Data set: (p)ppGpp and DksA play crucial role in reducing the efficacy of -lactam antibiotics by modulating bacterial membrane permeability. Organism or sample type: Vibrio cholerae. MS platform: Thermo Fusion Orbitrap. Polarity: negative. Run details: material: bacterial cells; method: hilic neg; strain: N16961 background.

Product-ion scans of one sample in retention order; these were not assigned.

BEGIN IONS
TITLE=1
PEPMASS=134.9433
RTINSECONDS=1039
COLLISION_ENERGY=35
59.0134 100
99.9252 52
106.0828 52
112.8640 49
125.0728 43
END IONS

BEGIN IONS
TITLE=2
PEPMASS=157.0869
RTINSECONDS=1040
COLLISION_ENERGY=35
59.0135 100
END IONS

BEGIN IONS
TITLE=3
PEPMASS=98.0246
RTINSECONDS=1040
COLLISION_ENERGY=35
60.9928 100
67.6599 78
68.3983 70
90.0932 77
90.1549 69
91.5472 69
98.0241 67
END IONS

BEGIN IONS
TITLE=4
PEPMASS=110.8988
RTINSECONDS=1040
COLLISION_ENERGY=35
83.3970 81
83.9126 100
88.0587 95
END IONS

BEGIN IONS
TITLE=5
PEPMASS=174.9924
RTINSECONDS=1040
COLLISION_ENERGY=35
59.0135 100
59.6848 14
62.7373 14
74.8843 16
144.4839 17
155.3063 14
END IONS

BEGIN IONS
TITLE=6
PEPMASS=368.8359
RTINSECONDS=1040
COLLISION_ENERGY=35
59.0135 91
60.9324 76
132.9458 100
133.0514 73
167.0974 71
END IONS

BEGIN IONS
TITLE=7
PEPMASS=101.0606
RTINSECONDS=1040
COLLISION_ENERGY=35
54.2798 88
60.8712 100
60.8927 89
73.9218 89
80.5666 90
87.0381 95
94.5252 83
END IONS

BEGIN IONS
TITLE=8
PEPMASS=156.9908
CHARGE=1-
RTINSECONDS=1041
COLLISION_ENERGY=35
59.0135 100
END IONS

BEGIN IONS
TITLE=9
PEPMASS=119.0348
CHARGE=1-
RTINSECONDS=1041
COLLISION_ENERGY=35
59.0136 100
END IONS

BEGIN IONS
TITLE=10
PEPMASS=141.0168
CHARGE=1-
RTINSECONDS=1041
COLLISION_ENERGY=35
59.0135 100
END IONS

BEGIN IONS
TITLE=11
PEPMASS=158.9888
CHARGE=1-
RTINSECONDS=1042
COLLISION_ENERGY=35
59.0135 100
60.0168 3
END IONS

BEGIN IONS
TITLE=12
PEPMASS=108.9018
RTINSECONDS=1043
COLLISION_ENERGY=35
55.1838 89
61.5904 89
63.1251 100
67.0296 87
67.2748 92
END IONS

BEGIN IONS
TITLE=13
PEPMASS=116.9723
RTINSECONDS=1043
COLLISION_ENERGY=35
59.0134 100
75.0082 28
77.9163 25
99.9253 30
END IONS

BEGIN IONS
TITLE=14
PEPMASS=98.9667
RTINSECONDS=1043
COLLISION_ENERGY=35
50.6438 24
51.1712 23
59.0135 27
59.6468 28
60.9926 100
70.6572 20
91.5697 23
92.7182 24
95.0553 25
END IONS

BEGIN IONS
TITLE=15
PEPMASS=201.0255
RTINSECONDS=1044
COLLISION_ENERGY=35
53.0845 13
59.0136 100
115.0150 13
145.0120 13
END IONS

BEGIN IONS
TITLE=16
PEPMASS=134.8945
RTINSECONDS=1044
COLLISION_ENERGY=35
55.9206 26
59.0133 72
99.9252 49
107.0362 32
114.9036 28
134.8940 100
END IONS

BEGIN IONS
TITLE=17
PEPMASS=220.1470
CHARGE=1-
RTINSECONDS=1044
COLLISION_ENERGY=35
59.0134 28
147.0268 17
170.8430 20
205.1231 40
220.1466 100
END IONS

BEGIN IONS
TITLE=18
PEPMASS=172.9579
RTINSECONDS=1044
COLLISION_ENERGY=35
55.0669 30
56.9714 27
59.0134 29
60.9954 33
67.9909 29
94.8659 30
150.0080 38
154.9469 100
END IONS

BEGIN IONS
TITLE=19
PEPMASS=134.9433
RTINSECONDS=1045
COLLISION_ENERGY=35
59.0134 100
END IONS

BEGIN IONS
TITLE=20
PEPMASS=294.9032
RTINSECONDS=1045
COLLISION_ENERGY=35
52.5603 9
58.3902 8
59.0135 100
60.1208 11
72.5218 11
76.6645 11
95.5951 10
95.7313 11
103.0627 11
115.5665 10
125.4145 8
132.0718 9
191.4638 9
END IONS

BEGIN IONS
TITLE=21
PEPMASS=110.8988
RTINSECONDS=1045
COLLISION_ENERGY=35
55.9418 88
59.0117 83
81.1119 100
89.0334 78
END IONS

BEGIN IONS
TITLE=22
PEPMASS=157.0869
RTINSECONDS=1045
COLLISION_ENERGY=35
59.0135 100
END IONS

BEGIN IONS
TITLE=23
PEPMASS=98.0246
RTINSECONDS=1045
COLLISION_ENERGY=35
55.0812 83
58.6622 86
60.7392 86
69.1096 94
94.1921 100
END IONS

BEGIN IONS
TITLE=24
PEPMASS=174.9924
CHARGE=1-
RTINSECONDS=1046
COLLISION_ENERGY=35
58.4793 13
59.0135 100
60.6428 15
61.7764 14
61.8615 14
72.6870 14
80.3781 17
92.7612 13
95.3065 15
97.4133 14
137.9574 14
143.4309 14
END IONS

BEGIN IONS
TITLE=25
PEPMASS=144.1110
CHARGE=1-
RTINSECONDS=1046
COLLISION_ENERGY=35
60.9237 99
81.9239 85
86.8991 100
128.9436 84
134.1334 86
END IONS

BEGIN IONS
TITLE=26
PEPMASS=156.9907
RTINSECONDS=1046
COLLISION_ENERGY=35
59.0135 100
END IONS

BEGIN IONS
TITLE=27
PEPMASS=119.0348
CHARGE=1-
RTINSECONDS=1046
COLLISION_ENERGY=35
59.0135 100
END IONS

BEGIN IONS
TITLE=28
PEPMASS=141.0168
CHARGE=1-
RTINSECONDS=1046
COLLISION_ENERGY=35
59.0135 100
END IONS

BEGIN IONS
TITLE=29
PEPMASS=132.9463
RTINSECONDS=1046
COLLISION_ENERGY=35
53.1880 12
53.5332 12
54.4544 17
59.0135 100
96.4018 15
113.2785 15
END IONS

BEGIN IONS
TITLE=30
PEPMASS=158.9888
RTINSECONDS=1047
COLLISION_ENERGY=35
59.0135 100
61.0176 7
END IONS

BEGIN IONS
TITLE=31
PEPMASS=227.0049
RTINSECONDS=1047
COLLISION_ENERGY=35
59.0135 100
111.0450 5
148.9725 11
166.9833 28
END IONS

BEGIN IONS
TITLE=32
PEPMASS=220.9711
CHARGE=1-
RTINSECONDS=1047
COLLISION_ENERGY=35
59.0135 100
70.0985 38
74.0875 33
96.0992 35
101.1400 35
149.9896 52
150.0082 40
150.0142 41
196.9852 40
205.1228 71
END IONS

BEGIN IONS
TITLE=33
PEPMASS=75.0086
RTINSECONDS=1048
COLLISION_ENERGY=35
70.4698 49
75.0084 100
END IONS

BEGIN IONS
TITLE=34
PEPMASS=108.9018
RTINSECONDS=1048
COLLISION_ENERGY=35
61.4663 96
61.4851 88
69.3083 100
77.3216 85
END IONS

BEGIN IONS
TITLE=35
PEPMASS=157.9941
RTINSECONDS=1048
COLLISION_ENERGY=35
59.0135 100
60.0169 27
END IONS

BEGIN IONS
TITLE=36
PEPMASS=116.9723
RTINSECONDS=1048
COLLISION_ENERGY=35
51.0296 29
59.0134 100
73.0290 57
75.0083 40
97.9672 28
END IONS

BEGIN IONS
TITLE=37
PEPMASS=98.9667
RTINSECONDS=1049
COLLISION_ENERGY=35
59.0133 41
60.6063 30
60.9926 100
63.7738 27
74.9802 28
94.1584 28
96.6700 28
END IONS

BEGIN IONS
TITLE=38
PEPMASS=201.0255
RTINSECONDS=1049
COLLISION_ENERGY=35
59.0135 100
73.0094 14
103.0695 13
111.9235 16
148.1054 13
END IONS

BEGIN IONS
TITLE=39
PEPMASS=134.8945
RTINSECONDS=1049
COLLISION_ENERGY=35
59.0134 100
99.9252 46
134.8942 83
END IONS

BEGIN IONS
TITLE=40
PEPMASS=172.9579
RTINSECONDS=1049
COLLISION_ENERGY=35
57.9767 30
59.0134 35
63.0012 28
117.9595 29
135.9915 36
154.9469 100
END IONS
